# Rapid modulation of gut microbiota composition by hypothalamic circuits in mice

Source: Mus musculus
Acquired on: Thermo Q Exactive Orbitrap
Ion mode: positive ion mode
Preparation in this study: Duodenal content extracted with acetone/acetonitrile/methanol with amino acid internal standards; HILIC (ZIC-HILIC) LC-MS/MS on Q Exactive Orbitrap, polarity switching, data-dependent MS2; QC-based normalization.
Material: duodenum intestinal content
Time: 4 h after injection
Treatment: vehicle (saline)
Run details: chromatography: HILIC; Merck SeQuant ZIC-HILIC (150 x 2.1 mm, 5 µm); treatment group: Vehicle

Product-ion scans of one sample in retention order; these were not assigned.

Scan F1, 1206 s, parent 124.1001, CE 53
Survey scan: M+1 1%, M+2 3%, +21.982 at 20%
59.068 = 23%, 77.091 = 100%,
92.005 = 7%

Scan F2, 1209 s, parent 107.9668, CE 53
63.000 = 100%, 75.005 = 34%,
92.004 = 42%

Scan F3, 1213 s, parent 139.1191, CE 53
50.906 = 5%, 74.087 = 10%,
92.110 = 100%, 117.964 = 7%

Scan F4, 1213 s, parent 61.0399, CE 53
51.168 = 9%, 54.957 = 11%,
61.040 = 100%

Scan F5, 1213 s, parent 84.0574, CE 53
54.537 = 39%, 56.050 = 100%,
62.358 = 36%

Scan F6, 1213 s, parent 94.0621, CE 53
52.019 = 100%, 56.900 = 89%,
56.912 = 95%, 65.910 = 94%

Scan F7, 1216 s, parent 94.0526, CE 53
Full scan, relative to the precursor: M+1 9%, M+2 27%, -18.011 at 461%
50.098 = 40%, 51.219 = 38%,
52.019 = 64%, 70.170 = 50%,
70.184 = 40%, 82.906 = 47%,
89.315 = 47%, 92.003 = 100%

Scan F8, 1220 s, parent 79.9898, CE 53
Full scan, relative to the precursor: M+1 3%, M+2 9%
52.676 = 93%, 60.142 = 100%,
67.588 = 96%

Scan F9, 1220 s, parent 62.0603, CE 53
62.060 = 100%

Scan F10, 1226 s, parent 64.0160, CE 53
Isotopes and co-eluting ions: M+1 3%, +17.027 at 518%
60.608 = 45%, 64.018 = 100%

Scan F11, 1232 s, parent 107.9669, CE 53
62.981 = 21%, 63.000 = 100%,
82.052 = 23%, 92.004 = 32%

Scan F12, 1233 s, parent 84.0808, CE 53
56.050 = 41%, 84.081 = 100%

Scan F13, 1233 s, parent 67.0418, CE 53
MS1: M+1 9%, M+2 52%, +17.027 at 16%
53.398 = 85%, 53.981 = 90%,
54.860 = 98%, 58.089 = 91%,
60.862 = 100%

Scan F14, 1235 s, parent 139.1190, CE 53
53.993 = 17%, 87.028 = 21%,
92.002 = 53%, 92.111 = 100%

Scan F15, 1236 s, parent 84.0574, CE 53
56.050 = 100%

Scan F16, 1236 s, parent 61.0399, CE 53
51.196 = 13%, 52.099 = 14%,
52.958 = 13%, 53.553 = 13%,
61.040 = 100%

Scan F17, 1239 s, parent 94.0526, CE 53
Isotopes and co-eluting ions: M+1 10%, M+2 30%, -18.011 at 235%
52.019 = 100%, 54.211 = 54%,
71.685 = 58%, 83.345 = 78%,
92.005 = 70%

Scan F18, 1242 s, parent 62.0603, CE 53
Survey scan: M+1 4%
56.570 = 8%, 58.293 = 9%,
62.060 = 100%

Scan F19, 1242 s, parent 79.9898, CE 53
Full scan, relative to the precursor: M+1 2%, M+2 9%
62.606 = 95%, 63.736 = 100%,
63.900 = 89%

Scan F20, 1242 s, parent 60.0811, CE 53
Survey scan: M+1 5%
57.926 = 1%, 60.081 = 100%

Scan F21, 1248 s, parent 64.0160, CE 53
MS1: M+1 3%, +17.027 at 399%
52.737 = 41%, 62.137 = 48%,
64.018 = 100%

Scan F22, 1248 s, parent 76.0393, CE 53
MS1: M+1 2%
58.066 = 100%, 76.039 = 17%

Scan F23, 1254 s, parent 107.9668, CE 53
63.000 = 100%, 64.900 = 27%,
92.002 = 61%

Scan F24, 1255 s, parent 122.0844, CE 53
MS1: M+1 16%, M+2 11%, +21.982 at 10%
59.068 = 30%, 77.091 = 100%,
80.957 = 13%, 92.001 = 18%

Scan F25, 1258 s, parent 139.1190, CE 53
74.087 = 12%, 92.002 = 29%,
92.110 = 100%, 121.039 = 14%

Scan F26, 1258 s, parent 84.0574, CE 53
56.050 = 100%, 60.808 = 46%,
70.641 = 49%

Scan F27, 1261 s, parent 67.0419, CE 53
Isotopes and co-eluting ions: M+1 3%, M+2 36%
53.255 = 92%, 55.458 = 100%,
56.533 = 98%

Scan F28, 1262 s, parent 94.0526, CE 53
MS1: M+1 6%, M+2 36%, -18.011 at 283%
53.455 = 75%, 61.284 = 80%,
61.728 = 83%, 62.810 = 93%,
63.979 = 78%, 76.161 = 100%

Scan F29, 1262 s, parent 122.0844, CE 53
62.969 = 6%, 75.076 = 100%,
79.054 = 11%, 105.070 = 69%,
122.085 = 19%

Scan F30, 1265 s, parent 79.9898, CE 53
51.923 = 69%, 64.841 = 100%,
78.201 = 74%

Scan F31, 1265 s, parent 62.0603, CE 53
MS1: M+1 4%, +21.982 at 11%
58.457 = 8%, 62.060 = 100%

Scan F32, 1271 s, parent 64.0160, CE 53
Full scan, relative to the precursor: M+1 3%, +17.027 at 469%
50.269 = 51%, 64.018 = 100%

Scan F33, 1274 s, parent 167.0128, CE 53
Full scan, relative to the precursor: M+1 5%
56.965 = 24%, 84.960 = 36%,
92.004 = 24%, 95.049 = 21%,
104.058 = 57%, 121.084 = 100%,
129.092 = 19%

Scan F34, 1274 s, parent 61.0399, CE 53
59.023 = 11%, 61.040 = 100%

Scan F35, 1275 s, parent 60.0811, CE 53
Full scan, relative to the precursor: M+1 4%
60.045 = 5%, 60.056 = 2%,
60.081 = 100%

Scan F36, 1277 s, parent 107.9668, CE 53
63.000 = 100%, 63.032 = 27%,
90.929 = 32%

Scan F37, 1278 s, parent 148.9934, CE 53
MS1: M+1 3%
51.558 = 34%, 59.296 = 32%,
60.629 = 35%, 62.161 = 38%,
64.923 = 39%, 65.687 = 49%,
86.718 = 40%, 92.004 = 100%,
106.676 = 38%

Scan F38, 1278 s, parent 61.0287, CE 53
55.291 = 25%, 59.052 = 30%,
61.029 = 100%

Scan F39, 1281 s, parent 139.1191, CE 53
92.110 = 100%, 123.979 = 16%

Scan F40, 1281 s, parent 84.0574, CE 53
52.497 = 57%, 52.719 = 52%,
56.050 = 100%, 64.608 = 59%,
71.392 = 53%, 71.426 = 54%

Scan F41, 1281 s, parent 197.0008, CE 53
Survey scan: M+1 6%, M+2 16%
60.057 = 46%, 63.018 = 47%,
69.097 = 39%, 72.937 = 100%,
92.004 = 57%, 112.133 = 45%,
132.958 = 65%, 155.975 = 44%

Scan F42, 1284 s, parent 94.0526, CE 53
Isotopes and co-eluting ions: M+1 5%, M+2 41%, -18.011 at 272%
56.148 = 71%, 67.148 = 84%,
68.702 = 94%, 70.615 = 84%,
71.826 = 100%, 75.309 = 75%

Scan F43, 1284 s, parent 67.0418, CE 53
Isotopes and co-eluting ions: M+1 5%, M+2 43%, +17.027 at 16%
57.883 = 100%

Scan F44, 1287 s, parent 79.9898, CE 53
58.084 = 79%, 58.499 = 100%,
71.980 = 90%

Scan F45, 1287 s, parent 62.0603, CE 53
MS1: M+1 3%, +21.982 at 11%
50.052 = 10%, 52.866 = 10%,
52.953 = 10%, 54.508 = 10%,
57.187 = 12%, 59.056 = 11%,
62.060 = 100%

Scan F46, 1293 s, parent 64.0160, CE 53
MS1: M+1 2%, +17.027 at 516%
54.009 = 100%

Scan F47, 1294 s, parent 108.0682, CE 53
59.981 = 28%, 63.000 = 100%

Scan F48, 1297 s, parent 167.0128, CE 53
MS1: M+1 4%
59.947 = 13%, 79.937 = 17%,
84.090 = 18%, 84.960 = 16%,
92.003 = 23%, 104.058 = 50%,
121.084 = 100%

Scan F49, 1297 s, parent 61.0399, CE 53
54.160 = 11%, 54.712 = 13%,
56.518 = 12%, 56.791 = 11%,
61.040 = 100%

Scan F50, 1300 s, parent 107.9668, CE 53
50.952 = 26%, 55.010 = 23%,
63.000 = 100%

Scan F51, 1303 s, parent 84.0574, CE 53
63.958 = 91%, 71.923 = 100%

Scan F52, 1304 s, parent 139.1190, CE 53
92.002 = 35%, 92.110 = 100%,
121.040 = 37%

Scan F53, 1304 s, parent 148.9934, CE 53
61.011 = 76%, 67.004 = 56%,
92.005 = 70%, 107.967 = 100%

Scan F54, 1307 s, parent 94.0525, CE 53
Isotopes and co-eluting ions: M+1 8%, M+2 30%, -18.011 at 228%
50.952 = 94%, 52.019 = 100%,
57.933 = 84%, 84.080 = 84%

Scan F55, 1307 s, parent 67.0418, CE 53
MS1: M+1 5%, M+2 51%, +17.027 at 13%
61.770 = 86%, 61.900 = 100%,
62.258 = 92%, 63.505 = 83%,
65.042 = 99%

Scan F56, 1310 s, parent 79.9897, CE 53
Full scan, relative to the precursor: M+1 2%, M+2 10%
67.309 = 90%, 67.516 = 100%

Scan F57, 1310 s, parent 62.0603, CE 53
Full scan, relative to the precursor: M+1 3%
50.211 = 6%, 51.732 = 6%,
53.546 = 7%, 55.112 = 7%,
57.899 = 8%, 62.060 = 100%

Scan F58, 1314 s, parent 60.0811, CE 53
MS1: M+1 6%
60.045 = 5%, 60.056 = 2%,
60.081 = 100%

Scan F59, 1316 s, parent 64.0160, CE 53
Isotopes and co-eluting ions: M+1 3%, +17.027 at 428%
64.018 = 100%

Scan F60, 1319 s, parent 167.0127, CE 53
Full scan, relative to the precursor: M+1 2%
92.005 = 23%, 104.058 = 26%,
120.082 = 24%, 121.085 = 100%
